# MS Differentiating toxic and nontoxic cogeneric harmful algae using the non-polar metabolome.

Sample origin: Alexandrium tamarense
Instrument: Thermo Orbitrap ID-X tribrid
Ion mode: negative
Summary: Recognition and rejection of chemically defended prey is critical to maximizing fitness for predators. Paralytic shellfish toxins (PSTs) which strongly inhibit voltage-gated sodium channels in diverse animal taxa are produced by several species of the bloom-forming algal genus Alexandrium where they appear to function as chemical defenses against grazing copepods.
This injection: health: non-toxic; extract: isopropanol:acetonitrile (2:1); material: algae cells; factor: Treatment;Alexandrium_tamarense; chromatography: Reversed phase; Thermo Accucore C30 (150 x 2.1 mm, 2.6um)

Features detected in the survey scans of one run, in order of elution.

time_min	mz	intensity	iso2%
4.50	173.435	1.7e5	-
4.50	969.524	1.4e5	-
4.50	703.563	1.3e5	-
4.50	1371.029	1.0e5	-
4.50	991.581	9.0e4	-
4.50	513.020	8.1e4	-
4.51	771.451	3.6e5	-
4.51	523.359	2.4e5	-
4.51	159.975	2.0e5	-
4.51	1001.550	1.9e5	-
4.51	731.522	1.9e5	-
4.51	505.351	1.8e5	-
4.51	579.510	1.5e5	-
4.51	1185.995	1.3e5	-
4.51	522.363	1.2e5	-
4.51	479.352	1.1e5	-
4.51	856.571	1.1e5	-
4.51	846.535	1.0e5	-
4.51	1386.010	9.0e4	-
4.51	1000.538	8.8e4	-
4.52	933.539	4.3e5	25
4.52	739.516	3.5e5	-
4.52	679.433	3.0e5	-
4.52	704.499	2.4e5	-
4.52	1393.996	1.5e5	-
4.52	1601.162	1.3e5	-
4.52	799.530	9.0e4	-
4.52	479.091	8.5e4	-
4.52	1254.968	7.7e4	-
4.53	844.595	5.1e5	-
4.53	631.458	2.7e5	-
4.53	813.480	2.0e5	-
4.53	811.464	1.8e5	-
4.53	833.523	1.6e5	-
4.53	766.486	1.2e5	-
4.53	549.359	1.1e5	-
4.53	807.574	9.4e4	-
4.54	1269.950	2.2e5	27
4.54	419.032	1.0e5	-
4.54	963.550	8.1e4	-
4.54	1700.253	8.0e4	-
4.55	293.176	4.5e5	-
4.55	862.597	1.8e5	-
4.55	1008.601	1.6e5	-
4.55	1485.103	1.4e5	67
4.55	704.547	1.2e5	-
4.55	815.514	1.2e5	-
4.55	1323.942	9.5e4	-
4.55	1244.937	8.4e4	-
4.55	313.079	8.4e4	-
4.56	1297.942	3.0e5	38
4.56	840.582	2.4e5	-
4.56	674.468	1.7e5	-
4.56	239.060	1.4e5	-
4.56	911.482	1.0e5	-
4.56	584.489	9.4e4	-
4.57	1271.927	1.2e5	-
4.57	194.989	8.4e4	-
4.58	566.478	2.6e5	-
4.58	1123.731	1.3e5	-
4.58	248.961	9.2e4	-
4.59	800.589	2.2e5	-
4.59	788.545	2.0e5	-
4.59	769.468	1.9e5	-
4.59	547.022	1.0e5	-
4.59	417.017	8.0e4	-
4.60	909.517	1.7e5	-
4.60	192.989	1.5e5	-
4.60	1041.582	9.3e4	-
4.60	661.030	8.7e4	-
4.60	651.026	7.7e4	-
4.61	1502.086	9.9e4	-
4.61	1003.619	8.5e4	-
4.62	887.520	3.7e5	14
4.62	690.493	2.7e5	-
4.62	612.476	2.3e5	37
4.62	967.508	1.5e5	-
4.62	576.499	1.2e5	-
4.62	790.532	1.1e5	-
4.62	1132.627	2.9e5	35
4.62	736.483	2.7e5	-
4.62	727.496	1.9e5	-
4.63	798.610	1.5e5	-
4.64	842.555	3.2e5	-
4.64	844.571	2.6e5	-
4.64	969.524	2.5e5	26
4.64	605.526	1.8e5	-
4.64	833.579	1.8e5	-
4.64	897.498	1.1e5	-
4.64	783.520	1.1e5	-
4.64	529.031	8.5e4	-
4.65	703.496	1.5e5	-
4.65	873.498	1.3e5	-
4.65	827.528	1.1e5	-
4.67	803.528	2.8e5	-
4.67	1094.650	1.1e5	-
4.67	254.987	9.0e4	-
4.67	759.521	8.0e4	-
4.68	1074.621	4.8e5	-
4.68	666.531	2.9e5	16
4.68	689.584	1.6e5	-
4.68	702.508	1.5e5	-
4.68	619.020	8.4e4	-
4.69	718.515	5.0e5	-
4.69	738.417	1.7e5	31
4.69	761.507	1.5e5	-
4.69	630.507	9.8e4	-
4.69	231.932	9.6e4	-
4.69	296.997	8.8e4	-
4.69	350.988	8.1e4	-
4.70	1656.164	4.8e5	74
4.70	703.527	2.5e5	-
4.70	673.521	1.9e5	-
4.70	704.530	1.8e5	-
4.70	784.496	1.5e5	-
4.70	656.506	1.5e5	-
4.70	702.441	1.2e5	-
4.70	798.512	1.2e5	-
4.70	1142.609	1.1e5	-
4.70	780.521	1.0e5	-
4.70	517.011	7.8e4	-
4.71	1214.025	4.8e5	36
4.71	1242.016	3.9e5	32
4.71	173.436	1.5e5	-
4.71	1556.042	1.3e5	-
4.71	748.446	1.3e5	-
4.71	690.587	8.5e4	-
4.71	665.042	8.5e4	-
4.71	631.511	8.2e4	-
4.72	760.504	3.8e5	-
4.72	1075.625	3.1e5	-
4.72	1213.028	1.6e5	-
4.72	720.451	1.2e5	-
4.72	1817.550	1.1e5	-
4.72	1170.003	8.3e4	-
4.73	600.453	4.5e5	-
4.73	745.537	1.3e5	-
4.73	1612.135	9.3e4	77
4.73	785.499	8.8e4	-
4.73	1143.613	8.7e4	-
4.73	1365.058	8.1e4	-
4.74	788.495	1.6e5	-
4.74	692.547	1.2e5	-
4.74	896.699	1.0e5	-
4.74	250.995	1.0e5	-
4.74	1110.965	8.4e4	-
4.74	669.436	2.0e5	-
4.74	449.023	8.9e4	-
4.75	1391.074	1.6e5	-
4.75	1097.880	1.5e5	-
4.75	769.547	1.5e5	-
4.75	1022.629	1.2e5	-
4.76	658.508	1.2e5	-
4.76	551.034	8.5e4	-
4.77	514.460	2.4e5	-
4.77	823.482	1.3e5	-
4.77	1016.568	1.3e5	-
4.77	940.914	8.8e4	-
4.78	1161.976	2.7e5	-
4.78	789.529	2.3e5	-
4.78	699.476	2.1e5	-
4.78	1240.021	1.2e5	-
4.79	1007.612	4.2e5	-
4.79	565.456	4.0e5	-
4.79	867.545	3.0e5	-
4.79	924.657	2.9e5	26
4.79	709.505	2.7e5	-
4.79	752.515	1.9e5	-
4.79	686.477	1.8e5	-
4.79	300.992	9.8e4	-
4.79	159.979	8.5e4	-
4.79	745.646	8.1e4	-
4.79	754.464	7.8e4	-
4.80	855.537	4.6e5	11
4.80	676.484	3.6e5	-
4.80	917.544	2.6e5	-
4.80	990.602	2.4e5	26
4.80	745.468	2.1e5	-
4.80	923.525	1.8e5	-
4.80	529.427	1.4e5	-
4.80	391.001	1.4e5	-
4.80	627.464	1.2e5	-
4.80	824.485	1.0e5	-
4.80	1249.942	8.0e4	-
4.81	1124.661	2.6e5	32
4.81	631.542	1.7e5	-
4.81	967.508	1.6e5	-
4.81	684.524	1.6e5	-
4.81	975.955	1.4e5	-
4.81	633.035	8.4e4	-
4.82	636.521	4.7e5	-
4.82	703.496	1.9e5	-
4.82	820.317	1.5e5	-
4.82	626.492	1.1e5	-
4.82	537.018	1.0e5	-
4.82	242.987	9.4e4	-
4.83	704.508	1.7e5	-
4.84	1067.647	1.3e5	-
4.84	513.457	1.2e5	-
4.85	791.652	4.2e5	18
